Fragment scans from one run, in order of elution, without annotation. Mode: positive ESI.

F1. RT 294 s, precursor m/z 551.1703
| m/z | rel. int. |
|---|---|
| 163.0785 | 6 |
| 178.9969 | 18 |
| 191.0580 | 7 |
| 197.0108 | 36 |
| 215.0181 | 92 |
| 216.0198 | 12 |
| 217.1081 | 6 |
| 219.0349 | 8 |
| 233.0380 | 9 |
| 237.0377 | 11 |
| 251.1203 | 6 |
| 261.1066 | 28 |
| 277.0707 | 32 |
| 295.0835 | 100 |
| 313.0494 | 37 |
| 313.0926 | 86 |
| 314.0987 | 9 |
| 315.0454 | 19 |
| 331.0605 | 81 |
| 331.1042 | 6 |
| 332.0487 | 7 |
| 333.0573 | 20 |
| 337.0986 | 7 |
| 399.1088 | 11 |
| 402.1223 | 6 |
| 431.0984 | 7 |
| 515.1852 | 15 |
| 549.3307 | 11 |

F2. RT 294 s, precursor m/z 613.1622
| m/z | rel. int. |
|---|---|
| 153.0513 | 9 |
| 232.1029 | 5 |
| 237.0383 | 4 |
| 261.1049 | 23 |
| 271.0171 | 17 |
| 277.0750 | 4 |
| 289.0242 | 5 |
| 295.0775 | 7 |
| 312.0014 | 4 |
| 313.0940 | 7 |
| 323.0900 | 6 |
| 329.1010 | 4 |
| 353.0522 | 5 |
| 373.0673 | 5 |
| 373.1952 | 5 |
| 375.0380 | 36 |
| 375.1917 | 9 |
| 376.0443 | 5 |
| 376.0771 | 4 |
| 377.1894 | 6 |
| 393.0527 | 100 |
| 394.0618 | 10 |
| 395.0557 | 7 |
| 437.0522 | 5 |
| 449.2290 | 4 |
| 475.9590 | 4 |
| 492.6802 | 5 |
| 496.2567 | 4 |

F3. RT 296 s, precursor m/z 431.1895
| m/z | rel. int. |
|---|---|
| 105.0291 | 29 |
| 109.0591 | 13 |
| 116.1010 | 9 |
| 149.0539 | 16 |
| 160.9865 | 10 |
| 163.0725 | 12 |
| 181.0356 | 11 |
| 185.0665 | 14 |
| 199.0425 | 100 |
| 215.0183 | 15 |
| 219.0207 | 9 |
| 221.0628 | 25 |
| 223.0579 | 11 |
| 227.1274 | 11 |
| 231.0956 | 12 |
| 237.0595 | 31 |
| 239.0728 | 54 |
| 240.0755 | 16 |
| 241.0687 | 12 |
| 261.0961 | 18 |
| 267.0748 | 10 |
| 273.0929 | 11 |
| 279.1137 | 16 |
| 281.0902 | 11 |
| 287.1151 | 14 |
| 297.1170 | 11 |
| 333.1715 | 10 |
| 335.2465 | 11 |

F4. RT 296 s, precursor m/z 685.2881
| m/z | rel. int. |
|---|---|
| 127.1025 | 2 |
| 215.0193 | 3 |
| 223.1343 | 3 |
| 233.0973 | 2 |
| 261.1012 | 3 |
| 313.0962 | 8 |
| 337.1043 | 7 |
| 353.2258 | 100 |
| 354.2300 | 12 |
| 355.2300 | 3 |
| 365.1321 | 3 |
| 368.1380 | 3 |
| 369.1946 | 4 |
| 371.2282 | 15 |
| 372.2266 | 5 |
| 373.2338 | 6 |
| 387.2014 | 7 |
| 394.1348 | 3 |
| 417.1361 | 3 |
| 443.1832 | 4 |
| 444.1903 | 4 |
| 445.2354 | 7 |
| 447.1733 | 9 |
| 448.1722 | 3 |
| 457.2089 | 3 |
| 464.1249 | 3 |
| 465.1760 | 8 |
| 466.1765 | 5 |

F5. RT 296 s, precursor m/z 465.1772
| m/z | rel. int. |
|---|---|
| 105.0306 | 9 |
| 109.0975 | 10 |
| 160.9875 | 9 |
| 178.9931 | 21 |
| 189.1134 | 9 |
| 197.0086 | 23 |
| 215.0188 | 100 |
| 216.0238 | 13 |
| 217.0201 | 6 |
| 219.0860 | 13 |
| 227.1228 | 7 |
| 233.0330 | 13 |
| 240.0691 | 6 |
| 245.0600 | 6 |
| 245.1400 | 7 |
| 247.0833 | 7 |
| 263.0775 | 10 |
| 267.1593 | 18 |
| 277.0742 | 10 |
| 293.1665 | 6 |
| 294.0492 | 11 |
| 295.0843 | 32 |
| 311.0434 | 6 |
| 313.0951 | 12 |
| 447.1632 | 12 |
| 448.1700 | 8 |
| 463.2643 | 13 |
| 463.3063 | 6 |

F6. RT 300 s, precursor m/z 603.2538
| m/z | rel. int. |
|---|---|
| 259.0900 | 3 |
| 261.1071 | 23 |
| 262.1081 | 2 |
| 337.1062 | 6 |
| 365.1346 | 100 |
| 366.1364 | 23 |
| 367.1359 | 2 |
| 387.2090 | 3 |

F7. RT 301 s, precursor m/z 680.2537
| m/z | rel. int. |
|---|---|
| 337.1018 | 61 |
| 337.1571 | 2 |
| 338.1055 | 6 |
| 365.1339 | 100 |
| 366.1363 | 29 |
| 367.1384 | 3 |

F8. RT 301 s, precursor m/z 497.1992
| m/z | rel. int. |
|---|---|
| 95.0424 | 3 |
| 116.0558 | 3 |
| 117.0688 | 5 |
| 133.0995 | 3 |
| 134.0975 | 3 |
| 147.0751 | 3 |
| 162.0996 | 4 |
| 175.1086 | 7 |
| 197.0525 | 3 |
| 201.1213 | 6 |
| 209.1154 | 4 |
| 227.1285 | 3 |
| 235.1333 | 3 |
| 259.0910 | 13 |
| 261.1100 | 100 |
| 262.1138 | 12 |
| 289.0943 | 3 |
| 299.1952 | 3 |
| 301.1194 | 3 |
| 317.1343 | 6 |
| 351.0785 | 4 |
| 377.1555 | 14 |
| 421.1393 | 3 |
| 437.1729 | 16 |
| 437.2478 | 7 |
| 438.1790 | 8 |
| 495.2885 | 3 |
| 497.2003 | 17 |

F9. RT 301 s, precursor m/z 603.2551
| m/z | rel. int. |
|---|---|
| 111.0426 | 2 |
| 163.0747 | 3 |
| 178.0560 | 2 |
| 261.1069 | 20 |
| 261.1458 | 3 |
| 262.1096 | 6 |
| 320.1464 | 3 |
| 337.1010 | 5 |
| 345.2314 | 2 |
| 363.1731 | 3 |
| 365.1327 | 100 |
| 366.1383 | 17 |
| 367.1404 | 3 |

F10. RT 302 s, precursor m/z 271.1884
| m/z | rel. int. |
|---|---|
| 93.0654 | 9 |
| 105.0279 | 100 |
| 105.0670 | 8 |
| 107.0795 | 6 |
| 118.9171 | 8 |
| 120.0841 | 6 |
| 123.1099 | 8 |
| 126.9982 | 7 |
| 149.0566 | 35 |
| 165.0257 | 8 |
| 169.0818 | 6 |
| 173.9820 | 11 |
| 181.0642 | 6 |
| 182.0276 | 9 |
| 197.0051 | 7 |
| 199.0459 | 6 |
| 200.0461 | 6 |
| 203.0489 | 6 |
| 209.0651 | 5 |
| 212.0406 | 6 |
| 220.1134 | 9 |
| 221.0059 | 7 |
| 230.1355 | 8 |
| 240.0701 | 8 |
| 241.0350 | 8 |
| 247.0808 | 6 |

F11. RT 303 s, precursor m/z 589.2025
| m/z | rel. int. |
|---|---|
| 134.1152 | 3 |
| 135.0358 | 3 |
| 139.0684 | 4 |
| 141.0945 | 3 |
| 160.9844 | 3 |
| 189.1063 | 3 |
| 191.1443 | 3 |
| 211.1329 | 3 |
| 258.1544 | 3 |
| 259.0951 | 3 |
| 261.1038 | 5 |
| 275.0864 | 45 |
| 276.0899 | 14 |
| 277.1385 | 3 |
| 279.1122 | 3 |
| 337.1017 | 100 |
| 338.1061 | 20 |
| 339.1102 | 4 |
| 339.2025 | 3 |
| 349.1366 | 3 |
| 351.1429 | 4 |
| 351.2153 | 7 |
| 358.0040 | 3 |
| 397.2043 | 3 |
| 403.0974 | 3 |
| 432.9756 | 3 |
| 443.1184 | 3 |
| 551.2381 | 3 |

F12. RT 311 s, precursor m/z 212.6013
| m/z | rel. int. |
|---|---|
| 68.9443 | 6 |
| 82.0252 | 6 |
| 97.9857 | 14 |
| 105.0286 | 100 |
| 106.0352 | 10 |
| 109.0640 | 5 |
| 109.0969 | 5 |
| 119.0210 | 6 |
| 123.0116 | 5 |
| 123.0814 | 5 |
| 124.0049 | 5 |
| 125.0434 | 5 |
| 134.0085 | 9 |
| 136.9881 | 4 |
| 137.9930 | 5 |
| 149.0556 | 69 |
| 151.0023 | 5 |
| 152.0211 | 4 |
| 170.9987 | 7 |
| 174.0170 | 6 |
| 178.8002 | 5 |
| 187.0318 | 4 |
| 189.0538 | 7 |
| 190.0608 | 7 |
| 196.0000 | 4 |
| 201.0374 | 6 |
| 205.0371 | 9 |
| 211.0631 | 4 |

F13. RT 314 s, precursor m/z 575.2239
| m/z | rel. int. |
|---|---|
| 233.0760 | 3 |
| 259.0888 | 4 |
| 261.1083 | 44 |
| 262.1099 | 6 |
| 337.1022 | 100 |
| 338.1064 | 19 |
| 339.1101 | 3 |
| 365.1328 | 40 |
| 366.1360 | 7 |
| 455.2384 | 2 |
| 464.1009 | 2 |

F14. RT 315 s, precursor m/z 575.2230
| m/z | rel. int. |
|---|---|
| 261.1064 | 45 |
| 262.1095 | 10 |
| 337.1028 | 100 |
| 338.1043 | 19 |
| 365.1334 | 35 |
| 366.1360 | 7 |
| 367.1370 | 3 |
| 455.2242 | 2 |

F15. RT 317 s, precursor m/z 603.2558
| m/z | rel. int. |
|---|---|
| 105.0560 | 3 |
| 139.0751 | 3 |
| 167.1024 | 2 |
| 183.1135 | 3 |
| 199.2224 | 3 |
| 229.0790 | 3 |
| 231.1358 | 3 |
| 243.0951 | 7 |
| 245.9914 | 2 |
| 253.1143 | 2 |
| 261.1079 | 27 |
| 271.0569 | 2 |
| 283.0668 | 3 |
| 289.1023 | 3 |
| 289.1409 | 4 |
| 295.1495 | 2 |
| 299.1823 | 3 |
| 332.1041 | 8 |
| 337.1026 | 16 |
| 337.2083 | 3 |
| 345.1337 | 2 |
| 365.1351 | 100 |
| 366.1390 | 26 |
| 397.1073 | 3 |
| 416.1601 | 2 |
| 441.2433 | 3 |
| 466.1688 | 3 |
| 532.2030 | 3 |

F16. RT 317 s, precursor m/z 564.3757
| m/z | rel. int. |
|---|---|
| 135.0816 | 16 |
| 138.0466 | 12 |
| 141.0637 | 17 |
| 147.0794 | 14 |
| 151.0717 | 14 |
| 153.0858 | 14 |
| 159.0224 | 14 |
| 216.1108 | 13 |
| 249.1444 | 47 |
| 250.1451 | 13 |
| 263.0384 | 11 |
| 265.1348 | 12 |
| 301.1737 | 12 |
| 328.1598 | 11 |
| 337.1064 | 100 |
| 337.2370 | 11 |
| 338.1058 | 30 |
| 341.0799 | 16 |
| 362.1611 | 12 |
| 365.1301 | 29 |
| 424.0287 | 11 |
| 425.2159 | 11 |
| 447.2726 | 14 |
| 448.2645 | 11 |
| 479.4930 | 11 |
| 502.1464 | 11 |
| 561.2988 | 17 |
| 564.3731 | 83 |

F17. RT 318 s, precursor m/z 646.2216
| m/z | rel. int. |
|---|---|
| 83.0507 | 6 |
| 102.9558 | 6 |
| 123.0375 | 4 |
| 140.0100 | 19 |
| 149.0564 | 65 |
| 177.0237 | 16 |
| 177.0525 | 4 |
| 195.0344 | 5 |
| 197.0937 | 4 |
| 215.1416 | 5 |
| 237.1103 | 5 |
| 276.1644 | 4 |
| 293.2127 | 5 |
| 295.0816 | 6 |
| 305.1845 | 7 |
| 315.0429 | 5 |
| 332.1034 | 100 |
| 333.1059 | 17 |
| 333.1482 | 5 |
| 333.2012 | 10 |
| 335.1834 | 5 |
| 337.1060 | 54 |
| 338.1054 | 5 |
| 343.0847 | 5 |
| 365.1292 | 7 |
| 445.2207 | 5 |
| 535.2775 | 4 |
| 627.1592 | 5 |

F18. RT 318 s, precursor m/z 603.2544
| m/z | rel. int. |
|---|---|
| 109.0558 | 2 |
| 117.0654 | 3 |
| 125.0547 | 2 |
| 140.0120 | 2 |
| 177.0564 | 4 |
| 208.0537 | 3 |
| 212.0531 | 2 |
| 215.0689 | 2 |
| 227.1245 | 2 |
| 245.1212 | 3 |
| 261.1052 | 25 |
| 263.1555 | 2 |
| 291.1538 | 6 |
| 293.1343 | 4 |
| 304.8318 | 2 |
| 314.9941 | 2 |
| 317.0208 | 2 |
| 337.0994 | 14 |
| 365.1335 | 100 |
| 366.1339 | 18 |
| 367.1947 | 4 |
| 380.1823 | 2 |
| 400.0643 | 3 |
| 450.9462 | 2 |
| 460.2090 | 2 |
| 481.1940 | 3 |
| 601.1910 | 3 |
| 601.3090 | 3 |

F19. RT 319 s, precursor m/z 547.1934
| m/z | rel. int. |
|---|---|
| 233.0758 | 12 |
| 234.0813 | 2 |
| 337.1017 | 100 |
| 338.1048 | 23 |
| 339.1087 | 3 |

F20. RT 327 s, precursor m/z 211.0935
| m/z | rel. int. |
|---|---|
| 77.0368 | 13 |
| 93.0654 | 7 |
| 105.0293 | 100 |
| 107.0430 | 11 |
| 145.0755 | 10 |
| 149.0549 | 15 |
| 151.1043 | 7 |
| 174.9915 | 7 |
| 181.0331 | 5 |
| 199.0370 | 8 |

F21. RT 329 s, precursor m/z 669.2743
| m/z | rel. int. |
|---|---|
| 119.0684 | 11 |
| 163.0692 | 24 |
| 169.1030 | 10 |
| 173.0863 | 10 |
| 227.1410 | 32 |
| 287.1340 | 10 |
| 293.1590 | 13 |
| 311.2247 | 10 |
| 335.2110 | 10 |
| 337.1032 | 42 |
| 338.1046 | 35 |
| 353.0928 | 67 |
| 354.0728 | 15 |
| 354.1021 | 32 |
| 355.1038 | 14 |
| 355.1755 | 14 |
| 365.1296 | 18 |
| 369.1618 | 12 |
| 408.2279 | 10 |
| 429.1946 | 19 |
| 453.2682 | 11 |
| 461.2453 | 11 |
| 489.2171 | 14 |
| 549.2258 | 29 |
| 550.2235 | 17 |
| 609.2439 | 77 |
| 610.2453 | 18 |
| 669.2760 | 100 |

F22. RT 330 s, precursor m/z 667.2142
| m/z | rel. int. |
|---|---|
| 227.1376 | 2 |
| 337.1024 | 52 |
| 338.1054 | 8 |
| 353.0966 | 100 |
| 354.0995 | 18 |
| 355.1035 | 3 |
| 549.2285 | 3 |
| 609.2449 | 6 |

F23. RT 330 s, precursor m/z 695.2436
| m/z | rel. int. |
|---|---|
| 337.0990 | 12 |
| 338.1075 | 4 |
| 353.0964 | 70 |
| 354.1027 | 15 |
| 364.2233 | 2 |
| 365.1338 | 100 |
| 366.1380 | 17 |
| 381.1236 | 3 |

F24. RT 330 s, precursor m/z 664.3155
| m/z | rel. int. |
|---|---|
| 149.0554 | 4 |
| 165.0523 | 2 |
| 227.1382 | 5 |
| 287.1609 | 2 |
| 337.1015 | 49 |
| 338.1062 | 5 |
| 353.0973 | 100 |
| 354.1016 | 11 |

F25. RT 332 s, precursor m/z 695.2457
| m/z | rel. int. |
|---|---|
| 337.1036 | 6 |
| 351.1816 | 2 |
| 353.0967 | 76 |
| 354.0990 | 22 |
| 355.2032 | 3 |
| 365.1338 | 100 |
| 365.1896 | 3 |
| 366.1360 | 27 |
| 367.1371 | 6 |
| 382.1323 | 3 |

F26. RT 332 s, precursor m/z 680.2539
| m/z | rel. int. |
|---|---|
| 337.1018 | 44 |
| 338.1051 | 11 |
| 353.0973 | 69 |
| 354.1008 | 6 |
| 365.1344 | 100 |
| 366.1360 | 22 |
| 367.1443 | 3 |

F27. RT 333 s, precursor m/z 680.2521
| m/z | rel. int. |
|---|---|
| 337.1021 | 50 |
| 338.1072 | 11 |
| 353.0988 | 14 |
| 365.1340 | 100 |
| 365.1940 | 2 |
| 366.1392 | 18 |
| 367.1435 | 2 |

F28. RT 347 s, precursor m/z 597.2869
| m/z | rel. int. |
|---|---|
| 145.0967 | 12 |
| 191.1418 | 12 |
| 199.0883 | 12 |
| 213.1083 | 16 |
| 223.0868 | 9 |
| 224.1311 | 9 |
| 227.1247 | 19 |
| 228.1300 | 12 |
| 241.1086 | 9 |
| 265.2028 | 9 |
| 271.0999 | 9 |
| 283.1301 | 8 |
| 285.1139 | 9 |
| 303.1245 | 8 |
| 315.0822 | 8 |
| 321.1361 | 8 |
| 337.0991 | 29 |
| 338.1104 | 12 |
| 365.1386 | 23 |
| 368.0975 | 9 |
| 371.2063 | 9 |
| 379.2079 | 9 |
| 396.1631 | 11 |
| 409.1776 | 33 |
| 437.2098 | 25 |
| 483.2550 | 10 |
| 542.2774 | 8 |
| 597.2842 | 100 |

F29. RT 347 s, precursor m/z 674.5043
| m/z | rel. int. |
|---|---|
| 81.0645 | 6 |
| 89.0569 | 8 |
| 129.0508 | 5 |
| 149.0543 | 29 |
| 159.1328 | 5 |
| 163.0747 | 27 |
| 164.0728 | 6 |
| 175.1319 | 14 |
| 176.1326 | 6 |
| 177.1457 | 7 |
| 193.1916 | 6 |
| 227.1211 | 13 |
| 233.1690 | 6 |
| 245.1485 | 10 |
| 291.2108 | 6 |
| 330.9344 | 6 |
| 337.1029 | 33 |
| 349.1877 | 5 |
| 349.2557 | 6 |
| 365.1354 | 100 |
| 365.2709 | 5 |
| 366.1577 | 8 |
| 391.0739 | 6 |
| 415.2592 | 6 |
| 450.8116 | 6 |
| 457.1629 | 7 |
| 459.2924 | 9 |
| 639.4454 | 6 |

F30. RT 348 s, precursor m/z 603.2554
| m/z | rel. int. |
|---|---|
| 107.0457 | 5 |
| 119.0858 | 5 |
| 181.0857 | 5 |
| 197.1165 | 4 |
| 198.1239 | 5 |
| 199.0979 | 4 |
| 199.1177 | 4 |
| 205.1255 | 4 |
| 209.0661 | 4 |
| 227.1245 | 10 |
| 233.1215 | 4 |
| 261.1091 | 27 |
| 289.0999 | 4 |
| 291.1904 | 9 |
| 303.0361 | 4 |
| 319.2245 | 6 |
| 337.1059 | 31 |
| 338.1053 | 12 |
| 342.2114 | 5 |
| 363.2049 | 5 |
| 363.2718 | 4 |
| 365.1350 | 100 |
| 366.1409 | 16 |
| 375.1769 | 5 |
| 385.1928 | 5 |
| 502.9509 | 5 |
| 569.7719 | 5 |
| 601.3167 | 5 |

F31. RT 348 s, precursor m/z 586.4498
| m/z | rel. int. |
|---|---|
| 89.0559 | 10 |
| 95.0843 | 10 |
| 125.0536 | 12 |
| 125.0933 | 30 |
| 139.0729 | 10 |
| 140.0788 | 10 |
| 141.0875 | 10 |
| 183.1096 | 19 |
| 187.0866 | 16 |
| 189.1047 | 12 |
| 209.1509 | 9 |
| 213.1109 | 15 |
| 216.0779 | 10 |
| 227.1233 | 54 |
| 309.1342 | 10 |
| 317.0362 | 14 |
| 337.1026 | 100 |
| 338.1042 | 38 |
| 339.1093 | 11 |
| 350.1393 | 9 |
| 366.8504 | 10 |
| 388.9751 | 9 |
| 399.2032 | 10 |
| 550.3488 | 10 |
| 570.2894 | 10 |
| 582.8549 | 9 |
| 583.3035 | 22 |
| 584.3026 | 31 |

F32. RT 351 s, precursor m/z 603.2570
| m/z | rel. int. |
|---|---|
| 111.1167 | 5 |
| 135.0372 | 4 |
| 171.1007 | 5 |
| 176.1031 | 5 |
| 213.1045 | 8 |
| 227.1221 | 19 |
| 261.0679 | 5 |
| 261.1121 | 20 |
| 262.1125 | 12 |
| 265.1955 | 4 |
| 266.9829 | 5 |
| 267.1009 | 5 |
| 273.1460 | 4 |
| 287.1639 | 9 |
| 331.2036 | 4 |
| 337.1025 | 21 |
| 349.1655 | 4 |
| 351.1978 | 9 |
| 365.1335 | 100 |
| 366.1355 | 28 |
| 397.2231 | 10 |
| 411.1381 | 4 |
| 411.1976 | 5 |
| 426.4722 | 6 |
| 492.3215 | 4 |
| 499.1957 | 5 |
| 569.2928 | 5 |
| 601.3238 | 6 |

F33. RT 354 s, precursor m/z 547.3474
| m/z | rel. int. |
|---|---|
| 125.0915 | 11 |
| 151.1067 | 2 |
| 171.0988 | 3 |
| 189.1087 | 5 |
| 227.1242 | 5 |
| 233.0732 | 10 |
| 245.1367 | 3 |
| 337.1021 | 100 |
| 338.1082 | 13 |
| 339.1198 | 2 |
| 359.2363 | 3 |
| 369.2248 | 3 |
| 387.2336 | 7 |
| 545.3535 | 3 |

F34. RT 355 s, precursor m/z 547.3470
| m/z | rel. int. |
|---|---|
| 97.0948 | 2 |
| 125.0934 | 6 |
| 189.1151 | 4 |
| 227.1247 | 3 |
| 233.0751 | 12 |
| 245.1360 | 4 |
| 261.0990 | 2 |
| 309.1147 | 3 |
| 337.1036 | 100 |
| 338.1078 | 15 |
| 365.1310 | 2 |
| 387.2295 | 5 |
| 545.3486 | 3 |

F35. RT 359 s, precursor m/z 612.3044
| m/z | rel. int. |
|---|---|
| 93.0642 | 27 |
| 105.0683 | 34 |
| 111.0767 | 45 |
| 121.0980 | 32 |
| 149.0527 | 33 |
| 151.1119 | 47 |
| 211.0922 | 62 |
| 213.1075 | 36 |
| 227.1244 | 38 |
| 271.2189 | 26 |
| 277.1884 | 36 |
| 289.1842 | 27 |
| 295.1495 | 33 |
| 301.1691 | 27 |
| 337.1045 | 67 |
| 365.1342 | 84 |
| 366.1288 | 27 |
| 381.1763 | 37 |
| 403.2327 | 30 |
| 405.2188 | 34 |
| 423.1962 | 61 |
| 424.1914 | 63 |
| 427.2093 | 26 |
| 437.2296 | 69 |
| 442.1912 | 38 |
| 455.1972 | 44 |
| 507.3533 | 27 |
| 612.3038 | 100 |

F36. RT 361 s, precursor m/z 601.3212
| m/z | rel. int. |
|---|---|
| 125.0933 | 14 |
| 135.0784 | 8 |
| 163.0749 | 7 |
| 187.0925 | 6 |
| 189.1060 | 16 |
| 195.0826 | 6 |
| 211.1198 | 5 |
| 227.1242 | 14 |
| 228.1283 | 8 |
| 251.1320 | 7 |
| 261.1055 | 19 |
| 311.1092 | 5 |
| 337.0991 | 10 |
| 365.1357 | 100 |
| 366.1340 | 10 |
| 378.2196 | 5 |
| 395.2099 | 9 |
| 397.2132 | 18 |
| 397.4026 | 6 |
| 413.2154 | 11 |
| 414.2164 | 6 |
| 415.2218 | 7 |
| 438.2342 | 7 |
| 441.7852 | 6 |
| 581.3678 | 7 |
| 597.3355 | 9 |
| 598.3301 | 25 |
| 599.3298 | 15 |

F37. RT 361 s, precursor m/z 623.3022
| m/z | rel. int. |
|---|---|
| 125.0934 | 13 |
| 149.0523 | 12 |
| 183.0968 | 10 |
| 189.1111 | 11 |
| 209.1109 | 11 |
| 227.1210 | 8 |
| 250.1795 | 8 |
| 267.1615 | 8 |
| 295.1575 | 8 |
| 307.0863 | 28 |
| 307.1859 | 9 |
| 307.2242 | 12 |
| 308.0921 | 9 |
| 308.2202 | 9 |
| 337.1054 | 44 |
| 338.1104 | 10 |
| 365.1321 | 10 |
| 367.1495 | 9 |
| 385.1647 | 10 |
| 393.2250 | 8 |
| 395.2437 | 8 |
| 435.1942 | 42 |
| 437.2142 | 15 |
| 455.2022 | 9 |
| 457.1824 | 8 |
| 567.3469 | 7 |
| 621.2819 | 16 |
| 623.3040 | 100 |

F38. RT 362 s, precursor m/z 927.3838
| m/z | rel. int. |
|---|---|
| 197.1154 | 3 |
| 281.2338 | 3 |
| 323.2094 | 3 |
| 341.2072 | 3 |
| 341.7029 | 2 |
| 365.2115 | 8 |
| 369.0941 | 3 |
| 427.2624 | 3 |
| 445.2606 | 2 |
| 481.1991 | 3 |
| 485.2473 | 4 |
| 486.2552 | 2 |
| 543.2829 | 3 |
| 558.3111 | 3 |
| 567.2896 | 3 |
| 608.3213 | 3 |
| 611.3218 | 2 |
| 613.2891 | 8 |
| 614.2924 | 2 |
| 687.2986 | 3 |
| 787.3707 | 4 |
| 807.3374 | 3 |
| 867.3575 | 16 |
| 868.3540 | 6 |
| 922.0074 | 5 |
| 923.0140 | 17 |
| 924.0009 | 4 |
| 927.3827 | 100 |

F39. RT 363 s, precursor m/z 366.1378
| m/z | rel. int. |
|---|---|
| 91.0526 | 2 |
| 105.0295 | 100 |
| 105.0735 | 3 |
| 106.0313 | 6 |
| 107.0364 | 4 |
| 107.0799 | 2 |
| 134.9818 | 4 |
| 135.0796 | 3 |
| 149.0564 | 78 |
| 150.0623 | 8 |
| 167.0174 | 2 |
| 167.1106 | 3 |
| 181.0462 | 10 |
| 181.9923 | 3 |
| 211.1206 | 3 |
| 239.1139 | 2 |
| 241.0720 | 2 |
| 257.0780 | 3 |
| 277.1077 | 3 |
| 361.9418 | 2 |
| 366.1422 | 3 |

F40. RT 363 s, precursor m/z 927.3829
| m/z | rel. int. |
|---|---|
| 95.0484 | 2 |
| 219.1187 | 2 |
| 241.1427 | 2 |
| 291.2253 | 2 |
| 305.1939 | 2 |
| 334.1886 | 2 |
| 337.0999 | 3 |
| 365.2074 | 4 |
| 366.2134 | 5 |
| 367.2150 | 3 |
| 426.2294 | 3 |
| 443.2477 | 2 |
| 545.2933 | 2 |
| 570.7128 | 2 |
| 607.8298 | 2 |
| 613.2812 | 2 |
| 619.2991 | 2 |
| 666.3254 | 2 |
| 748.3271 | 2 |
| 807.3470 | 3 |
| 808.3583 | 2 |
| 867.3650 | 9 |
| 868.3577 | 7 |
| 869.3450 | 2 |
| 905.5680 | 2 |
| 923.0091 | 14 |
| 924.0111 | 9 |
| 927.3834 | 100 |

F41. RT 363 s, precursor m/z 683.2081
| m/z | rel. int. |
|---|---|
| 217.0433 | 28 |
| 218.0451 | 5 |
| 335.2226 | 3 |
| 337.1031 | 100 |
| 337.2299 | 2 |
| 338.1051 | 31 |
| 339.1049 | 3 |
| 365.1325 | 36 |
| 366.1361 | 39 |
| 367.1395 | 6 |
| 369.0919 | 18 |
| 370.0915 | 7 |
| 371.2100 | 2 |

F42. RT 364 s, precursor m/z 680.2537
| m/z | rel. int. |
|---|---|
| 149.0570 | 6 |
| 217.0451 | 10 |
| 243.0996 | 3 |
| 337.1021 | 74 |
| 338.1044 | 16 |
| 365.1330 | 100 |
| 366.1380 | 25 |
| 367.1398 | 4 |
| 369.0923 | 8 |

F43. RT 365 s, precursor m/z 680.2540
| m/z | rel. int. |
|---|---|
| 337.1019 | 61 |
| 338.1068 | 13 |
| 339.1068 | 2 |
| 365.1340 | 100 |
| 366.1368 | 30 |
| 367.1386 | 5 |
| 369.0954 | 3 |
| 437.1990 | 5 |

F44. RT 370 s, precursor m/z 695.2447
| m/z | rel. int. |
|---|---|
| 335.2169 | 4 |
| 337.1032 | 26 |
| 338.1073 | 7 |
| 365.1269 | 2 |
| 381.1288 | 100 |
| 382.1331 | 16 |
| 383.1362 | 6 |

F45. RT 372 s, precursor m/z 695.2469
| m/z | rel. int. |
|---|---|
| 337.1028 | 23 |
| 338.1086 | 5 |
| 381.1282 | 100 |
| 382.1310 | 23 |
| 383.1374 | 3 |

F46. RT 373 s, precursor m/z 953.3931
| m/z | rel. int. |
|---|---|
| 177.0911 | 8 |
| 287.1439 | 8 |
| 291.0842 | 9 |
| 311.1295 | 17 |
| 319.8493 | 7 |
| 329.1444 | 9 |
| 335.2160 | 15 |
| 339.2103 | 8 |
| 351.2168 | 7 |
| 365.1499 | 9 |
| 369.2725 | 9 |
| 381.1340 | 16 |
| 390.2311 | 11 |
| 427.7559 | 7 |
| 437.1548 | 10 |
| 452.8485 | 7 |
| 511.2848 | 7 |
| 515.2075 | 8 |
| 563.3356 | 7 |
| 606.2806 | 8 |
| 639.3330 | 13 |
| 664.3630 | 7 |
| 667.2296 | 9 |
| 684.3367 | 10 |
| 732.2880 | 8 |
| 773.3301 | 8 |
| 949.4455 | 7 |
| 953.3982 | 100 |

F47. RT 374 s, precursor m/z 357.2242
| m/z | rel. int. |
|---|---|
| 77.0331 | 4 |
| 105.0305 | 100 |
| 105.0722 | 5 |
| 106.0340 | 10 |
| 107.0451 | 4 |
| 109.0629 | 4 |
| 112.0417 | 5 |
| 121.0240 | 54 |
| 130.0771 | 4 |
| 133.0623 | 11 |
| 136.9205 | 16 |
| 147.1116 | 4 |
| 154.9295 | 14 |
| 163.0728 | 32 |
| 179.0673 | 17 |
| 190.9523 | 9 |
| 193.1275 | 4 |
| 195.1339 | 4 |
| 201.0905 | 4 |
| 205.1554 | 4 |
| 208.9590 | 16 |
| 236.1043 | 4 |
| 251.0551 | 4 |
| 258.9254 | 4 |
| 314.1528 | 4 |
| 328.8960 | 4 |
| 333.2488 | 5 |
| 344.0986 | 4 |

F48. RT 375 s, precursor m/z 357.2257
| m/z | rel. int. |
|---|---|
| 95.0443 | 4 |
| 105.0293 | 100 |
| 105.0794 | 6 |
| 106.0320 | 8 |
| 109.0957 | 5 |
| 121.0249 | 18 |
| 123.0372 | 5 |
| 136.9178 | 4 |
| 154.9255 | 6 |
| 163.0728 | 25 |
| 172.9394 | 10 |
| 174.9985 | 4 |
| 179.0641 | 9 |
| 186.0473 | 6 |
| 187.0805 | 5 |
| 190.9507 | 14 |
| 199.0394 | 4 |
| 200.1502 | 4 |
| 201.0287 | 3 |
| 203.0952 | 8 |
| 215.0223 | 5 |
| 226.0989 | 4 |
| 229.0874 | 5 |
| 264.9244 | 4 |
| 281.0996 | 4 |
| 323.1205 | 4 |
| 338.2141 | 4 |
| 341.1469 | 4 |

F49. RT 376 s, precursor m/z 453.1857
| m/z | rel. int. |
|---|---|
| 83.0799 | 6 |
| 95.0798 | 5 |
| 98.0779 | 5 |
| 105.0359 | 5 |
| 105.0644 | 5 |
| 123.1127 | 4 |
| 133.1070 | 4 |
| 135.1095 | 5 |
| 141.9916 | 4 |
| 158.9922 | 4 |
| 173.9807 | 6 |
| 197.0086 | 4 |
| 199.1618 | 4 |
| 222.0931 | 5 |
| 233.0729 | 11 |
| 256.8952 | 4 |
| 261.1035 | 4 |
| 264.9926 | 6 |
| 268.2362 | 5 |
| 270.2921 | 6 |
| 281.1208 | 6 |
| 303.1490 | 8 |
| 304.2375 | 6 |
| 307.1252 | 6 |
| 316.2269 | 5 |
| 435.2786 | 4 |
| 437.2292 | 5 |
| 453.1826 | 100 |

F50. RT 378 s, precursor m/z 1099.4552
| m/z | rel. int. |
|---|---|
| 169.0657 | 4 |
| 221.1332 | 4 |
| 233.1304 | 3 |
| 274.1594 | 3 |
| 296.2077 | 4 |
| 300.1933 | 4 |
| 337.1075 | 9 |
| 365.1268 | 4 |
| 434.2643 | 3 |
| 460.7753 | 3 |
| 484.2299 | 3 |
| 552.3412 | 4 |
| 617.1098 | 3 |
| 629.6877 | 4 |
| 634.0458 | 4 |
| 649.3878 | 3 |
| 686.8989 | 5 |
| 785.9982 | 4 |
| 789.7946 | 3 |
| 794.4085 | 3 |
| 811.2672 | 4 |
| 834.4019 | 3 |
| 839.3979 | 3 |
| 840.7358 | 4 |
| 904.5361 | 3 |
| 929.5023 | 3 |
| 1097.4113 | 3 |
| 1099.4506 | 100 |

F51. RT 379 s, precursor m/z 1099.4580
| m/z | rel. int. |
|---|---|
| 159.0818 | 3 |
| 169.0969 | 4 |
| 191.0994 | 3 |
| 233.1349 | 3 |
| 251.1516 | 3 |
| 325.1176 | 4 |
| 337.1017 | 25 |
| 347.1912 | 4 |
| 373.2337 | 4 |
| 478.2767 | 4 |
| 520.2508 | 3 |
| 537.2605 | 5 |
| 538.2960 | 4 |
| 561.2760 | 5 |
| 571.3055 | 3 |
| 599.3207 | 4 |
| 639.3301 | 4 |
| 658.3295 | 3 |
| 666.3986 | 3 |
| 717.3471 | 5 |
| 724.8765 | 3 |
| 766.2109 | 3 |
| 786.0296 | 3 |
| 787.2397 | 3 |
| 1039.4230 | 6 |
| 1095.4966 | 4 |
| 1097.3873 | 3 |
| 1099.4519 | 100 |

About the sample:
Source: Homo sapiens
MS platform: maXis
Study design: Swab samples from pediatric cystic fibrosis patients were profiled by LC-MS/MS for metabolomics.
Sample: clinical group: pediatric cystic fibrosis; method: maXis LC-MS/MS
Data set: Pediatric CF samples
